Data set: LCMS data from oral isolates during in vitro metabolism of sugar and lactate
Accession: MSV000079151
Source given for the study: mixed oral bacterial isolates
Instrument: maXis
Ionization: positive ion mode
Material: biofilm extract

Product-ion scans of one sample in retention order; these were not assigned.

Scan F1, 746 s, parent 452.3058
452.301:1.000,
164.935:0.082,
422.483:0.074,
184.072:0.062,
203.186:0.061,
111.076:0.060,
358.312:0.060,
449.398:0.060,
141.060:0.059,
251.085:0.056,
450.369:0.056,
211.146:0.052,
421.328:0.052,
343.789:0.051

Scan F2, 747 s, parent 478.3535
478.348:1.000,
476.327:0.085,
137.084:0.074,
439.363:0.071,
295.162:0.069,
184.888:0.062,
194.931:0.062,
475.314:0.061,
152.946:0.060,
193.157:0.058,
135.003:0.057,
347.226:0.057,
243.946:0.052,
328.245:0.052

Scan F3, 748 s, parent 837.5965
837.592:1.000,
184.073:0.121,
835.660:0.113,
652.607:0.070,
653.597:0.053,
776.585:0.050,
356.908:0.048,
294.202:0.045,
147.000:0.036,
712.233:0.036,
835.467:0.036,
146.979:0.035,
522.289:0.033,
339.287:0.032

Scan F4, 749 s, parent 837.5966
837.591:1.000,
184.072:0.339,
835.674:0.300,
652.592:0.145,
777.599:0.130,
653.617:0.119,
478.336:0.089,
146.981:0.086,
763.605:0.084,
499.296:0.080,
280.159:0.079,
401.938:0.079,
173.034:0.077,
553.279:0.077

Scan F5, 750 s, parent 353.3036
353.302:1.000,
311.229:0.290,
313.248:0.123,
351.279:0.120,
185.075:0.116,
101.042:0.114,
165.050:0.105,
329.245:0.105,
294.864:0.101,
127.086:0.097,
321.009:0.093,
313.298:0.092,
107.083:0.088,
338.356:0.088

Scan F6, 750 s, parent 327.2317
286.312:1.000,
260.150:0.464,
287.316:0.405,
211.062:0.340,
285.281:0.340,
284.261:0.320,
325.219:0.301,
308.227:0.288,
261.130:0.261,
224.240:0.248,
325.253:0.176,
312.273:0.170

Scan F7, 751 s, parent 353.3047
353.300:1.000,
331.302:0.146,
351.229:0.116,
126.987:0.101,
332.321:0.101,
161.141:0.099,
344.294:0.098,
351.078:0.098,
351.380:0.098,
97.045:0.096,
139.109:0.094,
264.255:0.094,
311.228:0.091,
184.072:0.087

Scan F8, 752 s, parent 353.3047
353.300:1.000,
331.299:0.323,
311.236:0.175,
329.250:0.155,
306.225:0.146,
313.251:0.139,
332.296:0.130,
295.254:0.126,
335.310:0.126,
123.119:0.124,
193.193:0.124,
270.972:0.124,
100.072:0.119,
226.955:0.119

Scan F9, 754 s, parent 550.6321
550.626:1.000,
147.120:0.163,
232.909:0.147,
281.847:0.136,
351.044:0.136,
332.292:0.125,
334.309:0.118,
489.301:0.111,
264.277:0.109,
505.833:0.109,
298.353:0.104,
242.866:0.102,
255.939:0.098,
378.905:0.098

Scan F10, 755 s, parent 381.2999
381.298:1.000,
247.246:0.079,
105.071:0.073,
155.134:0.072,
187.144:0.070,
95.088:0.066,
339.881:0.066,
111.082:0.065,
174.959:0.065,
219.029:0.065,
93.069:0.061,
146.043:0.060,
257.096:0.059,
190.008:0.057

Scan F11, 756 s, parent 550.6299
550.625:1.000,
257.154:0.170,
239.161:0.139,
258.077:0.135,
112.991:0.130,
509.204:0.130,
264.262:0.126,
243.940:0.114,
547.328:0.110,
138.929:0.108,
291.090:0.108,
300.354:0.103,
509.366:0.103,
297.326:0.099

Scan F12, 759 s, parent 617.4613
617.459:1.000,
269.935:0.072,
540.002:0.069,
413.982:0.063,
215.942:0.060,
290.944:0.060,
393.963:0.060,
219.979:0.059,
558.015:0.059,
476.003:0.058,
477.979:0.057,
135.004:0.055,
333.166:0.054,
614.543:0.054

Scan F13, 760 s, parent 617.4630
617.457:1.000,
331.959:0.114,
540.003:0.114,
393.969:0.084,
133.982:0.080,
436.810:0.075,
583.359:0.075,
211.152:0.074,
615.480:0.072,
582.792:0.071,
482.926:0.069,
217.081:0.068,
615.383:0.068,
186.970:0.066

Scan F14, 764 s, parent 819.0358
184.073:1.000,
815.698:0.367,
819.031:0.189,
814.692:0.130,
638.585:0.126,
185.079:0.118,
816.696:0.117,
480.271:0.084,
752.598:0.081,
815.529:0.075,
652.595:0.074,
817.107:0.072,
243.956:0.068,
254.249:0.065

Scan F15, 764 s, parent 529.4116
529.406:1.000,
523.855:0.078,
173.092:0.069,
315.220:0.059,
294.936:0.058,
238.959:0.056,
150.134:0.055,
268.932:0.053,
128.950:0.050,
317.202:0.049,
336.262:0.049,
167.068:0.048,
491.325:0.048,
475.733:0.046

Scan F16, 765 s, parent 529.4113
529.406:1.000,
526.404:0.094,
447.283:0.091,
173.102:0.090,
112.074:0.085,
441.184:0.082,
265.966:0.080,
258.045:0.079,
357.796:0.079,
200.950:0.076,
229.101:0.074,
437.829:0.073,
460.289:0.071,
314.997:0.068

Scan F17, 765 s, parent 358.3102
358.308:1.000,
111.116:0.088,
341.303:0.080,
278.284:0.074,
97.063:0.073,
135.002:0.072,
184.073:0.072,
343.162:0.063,
301.134:0.060,
356.294:0.060,
250.247:0.051,
315.220:0.051,
264.265:0.048,
315.269:0.044

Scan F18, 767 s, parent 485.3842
485.378:1.000,
446.336:0.124,
135.002:0.111,
358.305:0.110,
443.330:0.105,
189.129:0.100,
226.946:0.091,
315.231:0.091,
227.963:0.089,
445.340:0.084,
361.014:0.083,
372.901:0.083,
200.951:0.081,
445.311:0.081

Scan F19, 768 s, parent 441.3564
441.354:1.000,
438.507:0.340,
439.509:0.239,
97.108:0.138,
285.219:0.122,
422.316:0.115,
439.843:0.111,
306.901:0.103,
170.970:0.099,
194.109:0.098,
439.430:0.098,
323.267:0.092,
326.129:0.092,
305.982:0.090

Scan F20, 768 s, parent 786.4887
184.074:1.000,
752.984:0.581,
752.488:0.496,
753.489:0.295,
784.581:0.295,
243.934:0.142,
783.564:0.115,
752.079:0.106,
769.491:0.106,
158.968:0.105,
327.244:0.105,
743.464:0.103,
727.284:0.101,
448.926:0.097

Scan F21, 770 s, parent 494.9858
494.985:1.000,
493.336:0.677,
242.285:0.354,
333.313:0.288,
492.433:0.231,
216.923:0.227,
493.297:0.227,
192.071:0.204,
457.323:0.204,
439.355:0.200,
478.363:0.196,
218.091:0.188,
452.179:0.188,
156.920:0.177

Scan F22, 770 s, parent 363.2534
363.251:1.000,
226.955:0.169,
162.907:0.128,
148.129:0.115,
227.909:0.115,
105.036:0.106,
251.120:0.100,
296.871:0.100,
306.264:0.099,
253.250:0.093,
232.053:0.091,
252.877:0.087,
158.964:0.073

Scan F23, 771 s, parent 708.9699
708.966:1.000,
184.076:0.088,
706.398:0.040,
705.584:0.038,
448.888:0.036,
358.309:0.035,
337.088:0.034,
696.562:0.033,
547.511:0.031,
185.075:0.031,
287.185:0.031,
705.985:0.031,
221.081:0.030,
706.958:0.030

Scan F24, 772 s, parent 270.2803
270.277:1.000,
145.101:0.165,
157.102:0.149,
185.127:0.145,
171.116:0.089,
215.182:0.081,
121.098:0.079,
225.252:0.077,
124.124:0.075,
173.129:0.073,
142.076:0.069,
158.106:0.067,
106.076:0.065,
135.001:0.059

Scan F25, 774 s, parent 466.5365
466.531:1.000,
463.332:0.072,
184.075:0.062,
399.305:0.057,
242.283:0.049,
441.983:0.046,
464.732:0.044,
422.340:0.043,
464.344:0.042,
269.010:0.040,
427.304:0.039,
436.789:0.037,
158.958:0.036,
199.113:0.036

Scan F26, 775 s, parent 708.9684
184.073:1.000,
708.961:0.705,
185.076:0.462,
705.572:0.394,
664.938:0.192,
673.932:0.157,
227.069:0.148,
706.587:0.142,
558.937:0.138,
707.437:0.138,
186.079:0.124,
449.154:0.124,
506.352:0.124,
364.886:0.115

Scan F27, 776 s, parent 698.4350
664.445:1.000,
664.945:0.965,
184.077:0.387,
665.443:0.359,
226.951:0.122,
665.337:0.121,
270.986:0.115,
311.299:0.115,
696.648:0.110,
287.976:0.084,
223.214:0.079,
655.484:0.079,
218.918:0.076,
665.588:0.074

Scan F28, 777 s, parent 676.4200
642.944:1.000,
642.443:0.744,
643.443:0.337,
643.946:0.185,
282.284:0.091,
673.430:0.090,
641.816:0.067,
644.485:0.063,
452.768:0.056,
541.828:0.055,
655.827:0.054,
672.943:0.054,
540.904:0.051,
265.109:0.050

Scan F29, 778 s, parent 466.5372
424.341:1.000,
464.364:0.871,
242.281:0.808,
300.061:0.795,
425.347:0.782,
260.942:0.756,
448.438:0.705,
243.951:0.692,
314.866:0.692,
429.186:0.641,
463.396:0.628,
112.116:0.615,
240.287:0.615,
423.167:0.615

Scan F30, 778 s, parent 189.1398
149.123:1.000,
134.100:0.621,
108.908:0.489,
118.976:0.441,
148.116:0.264,
150.126:0.255,
135.103:0.234,
173.110:0.225,
175.148:0.211,
174.135:0.207,
147.932:0.189,
106.909:0.181,
116.953:0.176,
117.071:0.176

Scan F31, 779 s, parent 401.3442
401.349:1.000,
184.078:0.244,
383.335:0.160,
159.123:0.150,
303.277:0.130,
145.103:0.123,
389.740:0.111,
129.990:0.100,
369.004:0.100,
169.110:0.099,
339.328:0.097,
144.100:0.096,
146.111:0.093,
195.002:0.091

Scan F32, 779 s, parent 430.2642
358.314:1.000,
430.268:0.585,
359.317:0.421,
226.953:0.256,
394.291:0.207,
158.968:0.154,
360.327:0.126,
395.298:0.106,
408.767:0.094,
205.041:0.088,
213.011:0.088,
396.286:0.088,
428.308:0.079,
391.313:0.076

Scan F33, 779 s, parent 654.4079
620.423:1.000,
620.924:0.337,
621.426:0.149,
621.925:0.062,
622.433:0.053,
620.532:0.028,
598.402:0.028,
650.915:0.027,
388.727:0.026,
619.829:0.025,
631.429:0.025,
115.074:0.024,
620.671:0.024,
628.769:0.024

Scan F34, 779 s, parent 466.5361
466.543:1.000,
242.295:0.129,
296.010:0.120,
156.141:0.102,
464.348:0.100,
398.249:0.096,
410.294:0.096,
425.156:0.094,
381.337:0.093,
197.084:0.089,
442.357:0.083,
449.176:0.083,
401.281:0.078,
194.938:0.074

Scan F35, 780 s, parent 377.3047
377.304:1.000,
338.961:0.116,
226.954:0.104,
317.281:0.102,
307.892:0.091,
239.962:0.082,
107.963:0.070,
136.122:0.070,
307.826:0.066,
358.161:0.061,
375.253:0.057

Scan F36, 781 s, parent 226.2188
226.217:1.000,
158.966:0.193,
177.964:0.151,
143.968:0.127,
185.109:0.125,
102.948:0.121,
159.975:0.111,
168.180:0.111,
208.168:0.109,
97.940:0.105,
181.084:0.097,
111.119:0.089,
141.930:0.089,
224.198:0.079

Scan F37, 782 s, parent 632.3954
598.395:1.000,
598.896:0.594,
576.373:0.183,
599.400:0.139,
599.905:0.135,
329.242:0.113,
599.301:0.109,
628.525:0.109,
493.436:0.102,
516.276:0.099,
269.147:0.094,
173.079:0.092,
321.245:0.088,
363.204:0.086

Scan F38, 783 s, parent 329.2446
329.243:1.000,
327.230:0.171,
327.339:0.150,
261.127:0.132,
268.268:0.132,
304.291:0.104,
97.065:0.094,
290.252:0.093,
289.253:0.081,
287.320:0.079,
217.195:0.077,
271.237:0.077,
262.837:0.076,
109.103:0.074

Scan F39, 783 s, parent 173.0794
173.079:1.000,
159.089:0.202,
145.078:0.111,
160.101:0.109,
96.939:0.098,
131.058:0.070,
146.094:0.059,
146.077:0.057,
158.088:0.050

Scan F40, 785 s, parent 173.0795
173.077:1.000,
135.108:0.122,
159.088:0.090,
160.097:0.062

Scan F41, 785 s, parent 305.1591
305.157:1.000,
239.039:0.113,
288.171:0.089,
303.293:0.079,
303.255:0.076,
259.207:0.069,
149.111:0.066

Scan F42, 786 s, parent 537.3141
537.309:1.000,
284.299:0.125,
200.954:0.096,
533.853:0.071,
282.279:0.063,
441.330:0.061,
534.356:0.054,
270.314:0.049,
336.080:0.046,
236.063:0.045,
488.818:0.045,
105.034:0.044,
251.218:0.044,
265.960:0.044

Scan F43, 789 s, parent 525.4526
523.605:1.000,
525.450:0.710,
522.594:0.553,
488.328:0.468,
489.344:0.273,
330.329:0.185,
200.952:0.164,
238.922:0.164,
208.957:0.161,
488.833:0.157,
130.160:0.143,
311.229:0.135,
488.413:0.135,
260.960:0.133

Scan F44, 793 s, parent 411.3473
411.345:1.000,
213.158:0.112,
264.263:0.109,
409.295:0.098,
163.148:0.093,
409.364:0.093,
298.352:0.091,
320.304:0.091,
279.294:0.088,
295.196:0.085,
156.143:0.084,
344.860:0.082,
150.131:0.080,
184.070:0.080

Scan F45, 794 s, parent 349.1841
349.184:1.000,
184.074:0.318,
100.114:0.152,
124.999:0.135,
299.066:0.123,
264.261:0.120,
347.190:0.118,
105.034:0.104,
217.075:0.101,
225.178:0.101,
329.158:0.075,
347.163:0.055

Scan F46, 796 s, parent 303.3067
191.170:1.000,
190.920:0.909,
107.085:0.848,
232.912:0.833,
158.083:0.818,
121.006:0.803,
301.255:0.697,
301.065:0.667,
135.115:0.652,
301.210:0.546,
287.117:0.531,
95.085:0.409

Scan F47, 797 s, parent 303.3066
269.229:1.000,
301.180:0.721

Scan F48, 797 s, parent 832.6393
495.300:1.000,
496.301:0.526,
497.316:0.136,
184.072:0.083,
150.128:0.065,
498.314:0.057,
652.601:0.056,
653.601:0.052,
360.322:0.045,
654.622:0.043,
494.568:0.041,
508.406:0.034,
431.911:0.033,
525.382:0.032

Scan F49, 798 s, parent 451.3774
451.375:1.000,
413.269:0.292,
449.338:0.210,
386.978:0.129,
216.928:0.125,
148.129:0.119,
336.850:0.119,
436.408:0.119,
137.128:0.117,
197.107:0.112,
177.121:0.110,
298.213:0.110,
362.298:0.110,
226.949:0.108

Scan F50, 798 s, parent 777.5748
777.569:1.000,
775.534:0.038,
226.944:0.026,
773.612:0.023,
774.622:0.020,
775.210:0.018,
284.920:0.018,
185.083:0.017,
542.495:0.017,
226.965:0.017,
129.981:0.016,
184.075:0.016,
756.583:0.016,
419.303:0.016

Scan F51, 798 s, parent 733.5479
733.540:1.000,
184.072:0.096,
185.078:0.024,
729.591:0.024,
602.515:0.024,
688.141:0.024,
731.547:0.022,
662.337:0.022,
388.177:0.021,
726.183:0.021,
259.986:0.021,
226.951:0.020,
282.971:0.020,
598.789:0.020

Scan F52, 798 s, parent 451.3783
451.375:1.000,
413.264:0.398,
185.891:0.246,
431.324:0.228,
413.346:0.221,
449.328:0.221,
215.185:0.214,
107.966:0.208,
149.136:0.208,
413.296:0.194,
229.119:0.180,
381.297:0.170,
181.085:0.163,
449.386:0.163

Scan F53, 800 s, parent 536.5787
536.575:1.000,
495.303:0.153,
346.351:0.077,
265.959:0.076,
443.956:0.076,
520.585:0.075,
534.564:0.075,
150.129:0.072,
360.319:0.072,
227.952:0.071,
285.303:0.071,
312.333:0.071,
265.269:0.068,
534.495:0.066

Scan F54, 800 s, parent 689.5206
689.517:1.000,
420.891:0.023,
217.109:0.023,
686.434:0.021,
687.445:0.020,
348.280:0.019,
445.362:0.018,
216.926:0.018,
668.703:0.017,
200.955:0.016,
647.415:0.016,
371.174:0.015,
687.497:0.015,
135.000:0.014

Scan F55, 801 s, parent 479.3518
479.349:1.000,
477.330:0.457,
476.325:0.159,
353.193:0.155,
345.881:0.153,
127.956:0.127,
435.333:0.127,
216.919:0.120,
218.918:0.120,
264.282:0.118,
413.331:0.118,
135.002:0.114,
461.328:0.108,
226.892:0.106

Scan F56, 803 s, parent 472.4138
472.408:1.000,
336.928:0.250,
134.999:0.196,
270.973:0.175,
200.953:0.165,
433.304:0.130,
463.528:0.127,
271.969:0.125,
430.284:0.115,
203.073:0.109,
470.478:0.109,
219.923:0.107,
466.515:0.107,
172.117:0.106

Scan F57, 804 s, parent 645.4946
645.492:1.000,
150.127:0.058,
173.074:0.030,
359.222:0.026,
226.945:0.025,
309.204:0.023,
200.948:0.022,
326.219:0.021,
642.417:0.021,
642.932:0.021,
343.222:0.020,
459.275:0.020,
312.165:0.019,
151.129:0.019

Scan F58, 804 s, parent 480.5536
480.550:1.000,
478.336:0.139,
477.348:0.122,
275.929:0.103,
200.951:0.092,
136.110:0.089,
173.077:0.087,
286.909:0.087,
337.984:0.082,
413.324:0.081,
190.916:0.079,
413.254:0.079,
388.837:0.078,
257.947:0.074

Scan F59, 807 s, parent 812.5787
150.128:1.000,
184.073:0.176,
151.131:0.139,
135.103:0.025,
810.596:0.023,
809.596:0.013,
134.097:0.012,
810.511:0.012

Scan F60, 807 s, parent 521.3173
521.314:1.000,
479.345:0.805,
107.973:0.641,
226.949:0.625,
477.327:0.602,
473.405:0.555,
451.355:0.523,
249.184:0.516,
249.228:0.500,
478.335:0.500,
519.471:0.500,
167.156:0.484,
454.268:0.461,
288.326:0.453

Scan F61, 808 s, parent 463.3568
463.353:1.000,
460.379:0.411,
461.335:0.369,
461.379:0.324,
421.197:0.163,
107.964:0.135,
238.251:0.123,
214.272:0.121,
396.951:0.116,
134.994:0.110,
460.333:0.108,
127.075:0.106,
361.110:0.106,
311.950:0.100

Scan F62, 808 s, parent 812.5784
150.128:1.000,
184.073:0.120,
151.131:0.112,
135.104:0.037,
134.095:0.018,
135.003:0.014,
146.983:0.012

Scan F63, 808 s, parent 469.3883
469.384:1.000,
467.533:0.134,
466.534:0.099,
336.918:0.048,
216.914:0.043,
129.986:0.038,
254.976:0.033,
217.192:0.031,
447.275:0.028,
421.025:0.027,
200.953:0.026,
466.360:0.026,
199.093:0.024,
429.318:0.024

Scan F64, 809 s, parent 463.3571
463.354:1.000,
461.337:0.482,
134.997:0.186,
130.022:0.127,
423.324:0.127,
460.383:0.127,
158.963:0.119,
431.775:0.117,
127.037:0.101,
243.925:0.101,
326.890:0.101,
132.986:0.099,
216.920:0.095,
457.493:0.095

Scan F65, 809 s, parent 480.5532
480.550:1.000,
312.157:0.158,
262.951:0.135,
478.356:0.122,
203.030:0.118,
256.297:0.118,
477.338:0.114,
252.127:0.103,
276.871:0.103,
190.918:0.101,
200.948:0.097,
438.384:0.095,
420.294:0.091,
357.198:0.087

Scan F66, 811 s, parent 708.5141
708.510:1.000,
495.264:0.896,
663.456:0.737,
551.333:0.385,
439.196:0.365,
496.275:0.229,
664.455:0.218,
184.074:0.207,
552.339:0.171,
440.208:0.160,
553.344:0.160,
505.870:0.152,
173.085:0.149,
439.260:0.145

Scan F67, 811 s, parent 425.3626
425.359:1.000,
109.103:0.128,
150.132:0.126,
175.112:0.117,
226.955:0.112,
380.822:0.112,
423.358:0.107,
139.110:0.102,
173.129:0.100,
134.998:0.098,
211.141:0.098,
355.040:0.098,
171.119:0.091,
158.956:0.090

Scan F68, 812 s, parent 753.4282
685.434:1.000,
686.437:0.365,
750.533:0.175,
687.447:0.139,
240.199:0.099,
688.446:0.079,
751.538:0.072,
308.903:0.070,
703.456:0.067,
226.954:0.065,
184.071:0.064,
753.428:0.062,
128.960:0.058,
527.351:0.056

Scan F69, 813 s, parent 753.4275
685.434:1.000,
686.437:0.619,
753.422:0.190,
184.077:0.153,
120.965:0.117,
687.437:0.110,
750.531:0.085,
751.546:0.085,
532.858:0.079,
517.896:0.074,
736.665:0.074,
213.961:0.073,
570.511:0.070,
619.894:0.069

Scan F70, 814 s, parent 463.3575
463.357:1.000,
461.333:0.206,
270.978:0.116,
137.094:0.078,
200.951:0.077,
135.007:0.071,
347.200:0.069,
121.100:0.067,
227.955:0.064,
184.080:0.061,
159.116:0.057,
418.342:0.055,
400.882:0.053,
346.355:0.051

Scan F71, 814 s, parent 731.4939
686.439:1.000,
687.443:0.970,
688.441:0.360,
689.434:0.112,
686.253:0.104,
685.441:0.101,
727.462:0.083,
184.074:0.070,
587.541:0.067,
727.976:0.062,
731.487:0.062,
430.907:0.061,
663.451:0.060,
729.560:0.057

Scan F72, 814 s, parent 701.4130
184.074:1.000,
701.408:0.593,
699.575:0.232,
430.916:0.230,
698.954:0.218,
226.949:0.190,
563.531:0.176,
158.973:0.174,
346.796:0.148,
113.097:0.138,
685.440:0.134,
222.192:0.132,
326.136:0.132,
282.284:0.122

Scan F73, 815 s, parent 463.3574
463.353:1.000,
461.331:0.200,
346.352:0.067,
461.414:0.063,
258.929:0.055,
264.923:0.051,
326.888:0.047,
199.001:0.045,
270.968:0.045,
460.388:0.044,
381.335:0.042,
265.960:0.038,
419.336:0.037,
226.950:0.037

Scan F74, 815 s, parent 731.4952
686.436:1.000,
687.439:0.978,
688.447:0.252,
728.468:0.097,
685.431:0.083,
689.460:0.081,
731.494:0.065,
592.538:0.062,
713.972:0.043,
136.121:0.042,
266.009:0.040,
113.128:0.039,
466.910:0.039,
254.894:0.038

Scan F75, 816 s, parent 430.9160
226.950:1.000,
158.960:0.179,
429.370:0.160,
366.272:0.146,
429.320:0.141,
109.065:0.120,
308.889:0.099,
353.312:0.099,
360.323:0.095,
428.313:0.093,
402.166:0.091,
158.001:0.082,
250.871:0.082,
319.059:0.080

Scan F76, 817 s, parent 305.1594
305.156:1.000,
221.117:0.132,
207.183:0.104,
303.190:0.074,
161.055:0.067,
303.162:0.059,
263.199:0.051,
303.134:0.049

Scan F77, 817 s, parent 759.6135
184.073:1.000,
759.608:0.456,
226.949:0.272,
362.931:0.189,
164.151:0.179,
556.853:0.176,
185.992:0.171,
724.015:0.168,
125.001:0.163,
135.009:0.163,
714.488:0.161,
150.131:0.158,
415.295:0.155,
692.906:0.150

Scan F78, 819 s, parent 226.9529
199.116:1.000,
114.094:0.985,
99.968:0.923,
184.206:0.846,
145.951:0.831,
188.910:0.769,
158.101:0.754,
158.958:0.677,
110.105:0.646,
186.092:0.646,
225.143:0.631,
225.179:0.554,
139.056:0.415

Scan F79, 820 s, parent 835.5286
173.078:1.000,
174.081:0.099,
686.440:0.040,
685.432:0.032,
146.981:0.032,
652.599:0.030,
778.599:0.025,
534.982:0.023,
226.946:0.021,
535.286:0.020,
95.085:0.020,
256.064:0.020,
107.083:0.019,
832.593:0.018

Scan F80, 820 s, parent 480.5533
480.548:1.000,
441.296:0.259,
256.301:0.114,
478.334:0.108,
477.232:0.107,
442.304:0.103,
270.972:0.080,
243.204:0.079,
243.937:0.077,
158.971:0.076,
190.926:0.074,
478.741:0.072,
242.274:0.066,
477.334:0.066

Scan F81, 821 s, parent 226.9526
128.113:1.000,
142.161:0.903,
110.103:0.875,
158.966:0.861,
90.981:0.819,
145.953:0.805,
167.144:0.750,
184.199:0.750,
108.043:0.722,
139.053:0.680,
114.954:0.639,
185.111:0.639,
143.963:0.597,
148.963:0.583

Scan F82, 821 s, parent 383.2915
383.288:1.000,
381.337:0.201,
337.307:0.138,
144.052:0.136,
381.291:0.129,
203.141:0.104,
324.138:0.093,
342.223:0.091,
150.129:0.087,
381.191:0.085,
315.001:0.081,
188.951:0.076,
164.144:0.064

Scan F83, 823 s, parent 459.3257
459.321:1.000,
176.125:0.560,
254.980:0.537,
259.246:0.530,
106.050:0.507,
446.312:0.478,
401.197:0.410,
457.326:0.388,
393.008:0.373,
440.374:0.373,
456.796:0.366,
255.937:0.358,
225.157:0.351,
243.115:0.351

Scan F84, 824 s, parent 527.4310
527.427:1.000,
197.124:0.085,
313.154:0.076,
525.347:0.076,
505.409:0.074,
283.263:0.070,
120.991:0.069,
508.528:0.069,
161.131:0.065,
355.185:0.065,
322.860:0.063,
524.375:0.063,
455.287:0.062,
524.562:0.062

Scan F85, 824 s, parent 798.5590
150.128:1.000,
136.114:0.526,
184.073:0.186,
200.951:0.167,
796.630:0.121,
661.601:0.116,
286.956:0.112,
341.197:0.112,
151.129:0.109,
216.138:0.107,
561.505:0.103,
616.425:0.103,
270.974:0.102,
173.082:0.100

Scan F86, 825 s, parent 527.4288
527.428:1.000,
485.379:0.133,
200.948:0.122,
507.433:0.115,
184.888:0.104,
389.155:0.102,
283.253:0.101,
461.345:0.101,
304.175:0.096,
258.932:0.094,
456.885:0.093,
95.081:0.091,
158.961:0.090,
136.003:0.088

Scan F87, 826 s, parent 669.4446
669.440:1.000,
150.125:0.237,
226.952:0.125,
560.497:0.112,
158.961:0.102,
259.936:0.094,
588.993:0.094,
648.424:0.094,
666.103:0.091,
135.002:0.089,
609.295:0.089,
666.359:0.088,
151.126:0.086,
200.953:0.085

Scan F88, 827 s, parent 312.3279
312.328:1.000,
158.972:0.173,
107.965:0.131,
206.894:0.122,
175.953:0.110,
243.950:0.110,
226.953:0.108,
271.110:0.090,
175.038:0.078,
310.129:0.073,
228.168:0.067

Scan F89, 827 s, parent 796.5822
150.127:1.000,
136.109:0.179,
151.132:0.136,
226.948:0.099,
793.511:0.074,
150.170:0.067,
628.077:0.059,
120.082:0.056,
127.077:0.056,
270.980:0.055,
325.982:0.055,
465.871:0.055,
158.964:0.054,
232.918:0.054

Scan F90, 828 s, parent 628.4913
560.502:1.000,
561.507:0.510,
562.507:0.220,
150.127:0.180,
625.415:0.106,
203.181:0.082,
559.164:0.079,
181.053:0.072,
203.135:0.071,
134.999:0.070,
270.983:0.070,
296.323:0.067,
218.977:0.064,
283.170:0.063

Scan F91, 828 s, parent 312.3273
312.327:1.000,
158.964:0.178,
107.963:0.100,
243.947:0.089,
245.108:0.087,
175.958:0.082,
226.952:0.081,
270.164:0.062,
310.157:0.062,
297.146:0.061,
288.110:0.059,
227.952:0.058,
310.129:0.053
